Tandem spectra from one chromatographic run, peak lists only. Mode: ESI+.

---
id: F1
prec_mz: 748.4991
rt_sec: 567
masses: [90.979,226.950,678.603,679.599,725.498,725.604,725.712,725.836,726.167,726.506,726.836,727.175,744.845,745.196,745.511,745.564,746.529,746.565,746.655]
heights: [4,6,8,4,100,4,4,86,66,26,21,6,4,7,6,7,4,4,4]

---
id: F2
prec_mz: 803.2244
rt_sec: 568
masses: [117.093,175.131,186.126,226.952,233.172,244.162,313.198,380.247,380.750,390.252,409.266,409.772,438.284,447.292,467.313,496.330,497.345,505.339,525.351,554.374,563.373,583.410,612.424,622.617,641.439,641.925,679.474,726.165,738.506,795.548,797.948,800.153,801.485,803.224]
heights: [1,1,1,2,1,1,1,1,1,1,3,1,2,1,3,2,1,1,2,2,1,1,1,1,1,1,1,1,1,1,1,1,1,100]

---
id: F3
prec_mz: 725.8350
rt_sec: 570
masses: [99.080,117.091,313.198,351.229,371.240,380.248,389.254,409.269,438.289,438.786,447.293,458.841,467.309,467.811,496.331,505.338,525.349,554.364,554.878,583.393,621.424,668.501,679.459,725.834]
heights: [1,1,1,1,1,1,1,1,2,1,1,1,2,1,1,1,1,1,1,1,1,1,1,100]

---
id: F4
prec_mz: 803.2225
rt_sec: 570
masses: [87.044,99.081,175.129,186.123,215.147,226.951,371.235,389.245,409.271,409.768,438.293,438.786,447.298,467.310,467.811,496.328,525.357,554.886,583.391,583.893,641.436,679.463,737.507,795.529,796.561,801.478,803.224]
heights: [1,1,1,3,1,2,1,1,2,1,2,1,2,2,1,1,1,1,1,1,1,1,1,1,1,1,100]

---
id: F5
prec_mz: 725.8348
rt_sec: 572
masses: [117.092,175.135,186.122,313.201,380.248,380.749,389.252,409.268,409.766,438.290,438.792,447.293,467.308,467.808,496.330,505.338,525.352,525.851,544.506,554.374,563.375,621.411,668.501,679.462,722.597,725.833]
heights: [1,1,1,1,1,1,1,1,1,1,1,1,2,1,1,1,1,1,1,1,1,1,1,1,1,100]

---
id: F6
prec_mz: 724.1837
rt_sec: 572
masses: [117.089,157.105,215.146,313.194,351.232,380.242,389.254,409.269,409.766,438.287,447.294,467.313,496.330,505.336,525.349,554.371,554.881,563.373,603.908,621.420,668.508,679.463,720.622,720.891,721.603]
heights: [42,43,44,34,69,50,46,88,73,88,77,83,51,47,85,46,42,48,38,49,36,52,40,34,100]

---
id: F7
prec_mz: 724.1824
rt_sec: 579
masses: [175.134,186.124,226.957,342.219,371.237,380.246,389.251,409.270,438.285,438.791,447.298,467.309,467.820,496.337,496.838,505.335,525.352,525.852,621.415,668.498,679.454,680.466,721.598,722.601]
heights: [54,57,31,39,33,56,42,74,56,40,48,73,43,66,55,85,100,56,52,34,69,43,76,34]

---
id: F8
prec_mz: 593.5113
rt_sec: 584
masses: [184.890,252.875,320.864,322.870,340.876,390.848,591.501,593.511]
heights: [3,5,3,2,2,3,4,100]

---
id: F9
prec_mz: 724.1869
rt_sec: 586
masses: [117.090,226.950,252.876,351.229,380.254,380.745,389.256,409.268,438.289,438.790,447.290,467.309,467.809,496.334,496.837,505.339,525.356,525.853,554.378,621.410,668.509,679.455,720.613,721.601,722.609]
heights: [39,79,41,76,58,39,89,63,89,49,47,100,69,79,55,85,77,44,61,53,40,84,37,57,44]

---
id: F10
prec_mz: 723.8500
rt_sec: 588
masses: [226.953,351.230,371.247,380.247,380.748,389.253,409.266,438.289,438.793,447.296,448.308,467.304,467.808,496.334,496.831,497.328,505.330,525.349,525.857,583.397,679.465,720.501,720.826,721.601]
heights: [53,40,47,56,53,45,69,77,70,49,54,100,42,95,53,42,43,79,69,42,55,55,43,94]

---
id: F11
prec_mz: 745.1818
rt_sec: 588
masses: [158.962,226.954,265.961,380.251,409.778,678.604,679.600,720.479,725.501,725.835,725.907,726.100,726.168,726.316,726.500,726.843,727.170,741.667,745.180]
heights: [3,5,4,3,3,21,5,3,68,77,3,3,49,3,25,12,4,3,100]

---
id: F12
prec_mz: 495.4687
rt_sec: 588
masses: [90.977,158.965,226.953,382.832,492.460,492.559,493.310,493.460,495.468]
heights: [20,35,22,2,26,4,3,18,100]

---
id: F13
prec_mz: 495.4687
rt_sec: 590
masses: [90.978,158.965,226.951,242.847,492.457,492.551,493.246,493.455,493.556,495.469]
heights: [16,27,20,2,25,3,2,15,2,100]

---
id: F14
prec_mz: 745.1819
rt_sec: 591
masses: [129.989,158.965,226.950,265.966,317.209,351.228,380.757,409.267,438.801,467.310,496.339,496.831,525.355,678.604,679.597,725.500,725.836,726.166,726.498,726.837,727.160,737.500,742.620,743.511,745.181]
heights: [2,5,7,2,2,2,2,2,3,3,2,2,4,12,4,48,48,31,7,4,3,2,2,3,100]

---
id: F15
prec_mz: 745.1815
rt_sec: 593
masses: [226.951,265.963,380.250,409.265,430.904,447.294,467.308,467.808,525.358,678.595,679.606,725.504,725.833,726.094,726.166,726.502,726.833,743.591,745.182]
heights: [6,2,2,2,2,2,2,2,3,8,4,30,26,3,16,9,4,2,100]

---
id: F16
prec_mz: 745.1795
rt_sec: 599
masses: [129.986,158.963,175.130,226.952,265.965,320.864,351.226,371.243,380.245,409.267,438.294,447.291,467.310,467.822,468.315,496.331,525.354,554.875,563.385,678.606,720.486,725.497,725.833,726.173,726.508,737.512,745.181]
heights: [1,1,1,3,1,1,1,1,1,1,1,1,1,1,1,1,1,1,1,1,1,6,6,4,3,1,100]

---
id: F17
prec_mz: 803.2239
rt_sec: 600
masses: [158.965,175.133,186.123,226.952,273.189,371.240,380.251,389.253,409.269,409.770,438.283,438.790,439.289,467.314,496.332,496.835,525.347,525.849,554.373,583.399,583.886,612.429,737.503,744.845,745.512,795.552,796.542,799.925,800.356,800.748,803.224]
heights: [1,1,1,4,1,1,1,1,1,1,1,1,1,1,2,1,1,1,1,1,1,1,1,1,1,1,1,1,1,1,100]

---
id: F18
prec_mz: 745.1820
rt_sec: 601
masses: [90.978,117.091,129.987,157.123,158.964,186.125,200.953,226.952,265.964,351.222,371.241,380.246,409.268,409.770,438.286,467.307,467.813,496.328,505.344,525.348,621.416,678.604,725.501,725.836,726.169,726.502,726.847,737.502,743.553,745.181]
heights: [1,1,1,1,1,1,1,2,1,1,1,1,1,1,2,1,1,2,1,1,1,1,5,6,3,1,1,1,1,100]

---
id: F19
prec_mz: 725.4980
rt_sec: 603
masses: [90.978,158.964,226.955,265.963,320.861,409.271,430.846,438.792,563.390,725.500]
heights: [2,2,4,2,2,4,2,2,2,100]

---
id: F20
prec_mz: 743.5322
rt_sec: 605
masses: [99.083,117.093,226.953,265.962,380.245,389.254,409.265,409.773,438.289,447.290,467.311,467.820,496.329,496.836,505.337,525.341,525.858,554.371,621.418,679.465,725.497,725.831,726.178,737.493,738.512,740.606,741.491]
heights: [23,32,99,65,49,23,24,29,46,25,40,42,48,38,32,49,35,43,23,23,100,51,46,30,33,32,27]

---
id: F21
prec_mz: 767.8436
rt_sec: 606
masses: [90.978,158.965,216.923,226.952,294.941,362.926,430.846,430.917,725.834,744.703,744.848,745.029,745.088,745.183,745.516,745.774,745.851,746.187,746.517,764.501,764.918,765.115,765.323,765.526]
heights: [5,12,2,55,4,9,2,6,3,4,84,2,4,100,62,3,33,8,4,2,2,3,3,3]

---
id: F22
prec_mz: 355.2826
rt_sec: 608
masses: [80.949,90.978,158.967,216.922,226.953,355.283]
heights: [11,9,4,4,6,100]

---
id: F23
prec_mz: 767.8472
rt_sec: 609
masses: [158.966,226.953,294.938,337.110,362.927,430.913,509.248,744.512,744.848,744.933,745.182,745.292,745.517,745.854,746.185,746.505,746.840,753.504,764.482,764.539,764.905,765.120,765.328,765.479,765.539,765.624]
heights: [6,37,6,3,12,5,2,2,92,2,100,3,73,35,20,4,3,3,4,8,2,4,2,2,3,2]

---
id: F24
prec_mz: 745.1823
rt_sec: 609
masses: [186.124,226.949,265.963,351.226,380.244,389.255,409.269,438.290,438.794,447.296,467.314,467.810,496.332,525.359,554.375,679.460,725.496,725.836,737.500,745.182]
heights: [1,1,1,1,1,1,1,1,1,1,1,1,1,1,1,1,1,1,1,100]

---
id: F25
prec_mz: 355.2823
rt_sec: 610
masses: [80.949,90.977,158.962,355.281]
heights: [9,14,5,100]

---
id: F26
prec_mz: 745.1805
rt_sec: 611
masses: [226.951,265.962,351.226,380.247,409.269,438.290,438.795,447.295,467.308,496.333,496.834,505.335,525.353,563.373,621.419,679.469,725.834,737.508,745.181]
heights: [1,1,1,1,1,1,1,1,1,1,1,1,1,1,1,1,1,1,100]

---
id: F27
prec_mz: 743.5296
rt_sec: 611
masses: [129.985,186.124,226.951,265.961,322.202,351.221,371.243,380.241,389.255,409.268,438.288,438.790,447.292,467.310,467.815,496.328,496.838,525.352,525.858,554.377,563.369,583.901,679.465,737.496]
heights: [30,38,75,74,36,34,30,78,31,93,58,54,69,49,52,100,30,74,49,65,35,42,49,37]

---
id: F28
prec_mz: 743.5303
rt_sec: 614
masses: [117.092,129.987,186.125,226.952,265.963,351.729,380.248,389.252,409.269,409.773,438.290,438.785,447.292,467.315,467.809,496.337,496.829,505.336,525.352,525.858,526.352,554.377,583.399,583.896,621.420,679.457,737.497,741.325,741.844]
heights: [39,26,35,100,62,26,45,41,56,36,45,31,41,50,31,52,27,30,37,33,29,69,46,28,28,30,45,30,28]

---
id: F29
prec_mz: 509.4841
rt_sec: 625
masses: [90.978,337.106,506.469,507.319,507.474,509.483]
heights: [3,3,3,4,8,100]

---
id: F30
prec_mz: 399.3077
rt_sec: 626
masses: [129.987,397.285,399.309]
heights: [11,4,100]

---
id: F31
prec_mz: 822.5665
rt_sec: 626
masses: [90.978,216.923,226.951,243.943,438.288,496.327,525.353,745.180,802.888,803.224,803.556,803.892,804.225,818.842,819.078,819.233,820.549,820.758,820.927,822.572]
heights: [2,6,8,2,2,2,3,2,18,21,11,7,4,2,1,2,4,4,2,100]

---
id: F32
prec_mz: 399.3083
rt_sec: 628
masses: [90.976,129.987,399.311]
heights: [4,15,100]

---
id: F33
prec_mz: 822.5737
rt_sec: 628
masses: [158.966,216.921,226.954,243.943,265.957,409.277,420.889,467.319,764.207,802.892,803.222,803.561,803.895,804.056,804.227,809.344,819.566,820.545,820.759,820.956,822.573]
heights: [2,2,8,1,2,2,2,3,1,17,11,10,4,2,4,2,2,3,4,2,100]

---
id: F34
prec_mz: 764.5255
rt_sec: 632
masses: [90.977,158.965,216.922,218.921,226.951,352.898,354.894,362.926,438.295,496.332,744.848,745.068,745.181,745.518,745.849,746.183,746.512,762.117,762.316,762.729,764.531]
heights: [2,5,6,3,18,3,3,3,3,2,89,3,100,56,26,11,2,6,5,3,68]

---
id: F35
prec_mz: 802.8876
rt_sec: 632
masses: [90.977,158.965,226.952,265.962,362.928,496.333,525.356,744.850,745.179,745.517,745.848,746.177,785.684,791.740,792.998,800.156,800.346,800.520,800.713,800.941,801.143,802.890]
heights: [4,7,17,4,5,2,3,6,13,8,6,3,2,4,2,4,6,4,3,3,2,100]

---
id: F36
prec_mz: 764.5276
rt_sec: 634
masses: [158.964,216.922,218.920,226.952,352.899,354.894,409.272,420.888,438.794,505.337,744.193,744.739,744.847,745.050,745.181,745.513,745.853,746.181,746.515,746.851,753.505,756.334,761.590,762.122,762.330,762.513,762.712,764.529]
heights: [6,6,3,21,4,4,3,2,2,2,2,2,73,2,83,46,25,7,4,2,2,2,2,3,5,4,4,100]

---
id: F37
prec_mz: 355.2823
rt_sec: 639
masses: [80.950,90.978,158.964,226.954,355.282]
heights: [5,17,12,6,100]

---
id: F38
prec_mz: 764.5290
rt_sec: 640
masses: [157.123,158.964,216.922,218.919,226.952,351.225,352.905,354.895,362.925,409.267,422.885,438.288,496.327,525.354,554.378,621.408,737.493,744.849,745.185,745.516,745.849,746.188,746.521,753.308,756.167,761.621,761.914,762.324,762.523,762.912,764.528]
heights: [1,2,3,1,8,1,1,1,1,2,1,1,1,1,1,1,1,16,18,11,7,3,1,1,2,1,1,2,1,1,100]

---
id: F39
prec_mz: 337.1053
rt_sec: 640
masses: [335.190,337.106]
heights: [11,100]

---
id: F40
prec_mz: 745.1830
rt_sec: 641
masses: [129.985,157.102,158.964,175.132,226.953,265.962,266.965,362.928,380.247,380.748,401.941,409.268,438.287,447.291,467.308,496.330,496.829,525.355,612.411,679.460,742.003,742.564,742.819,743.315,745.181]
heights: [1,1,2,1,4,4,1,1,1,1,1,1,1,1,1,1,1,1,1,1,1,1,1,1,100]

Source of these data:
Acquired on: impact
Study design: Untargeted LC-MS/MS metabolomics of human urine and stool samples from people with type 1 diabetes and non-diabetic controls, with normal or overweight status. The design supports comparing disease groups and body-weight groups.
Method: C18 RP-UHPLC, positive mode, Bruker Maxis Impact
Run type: blank
Dataset: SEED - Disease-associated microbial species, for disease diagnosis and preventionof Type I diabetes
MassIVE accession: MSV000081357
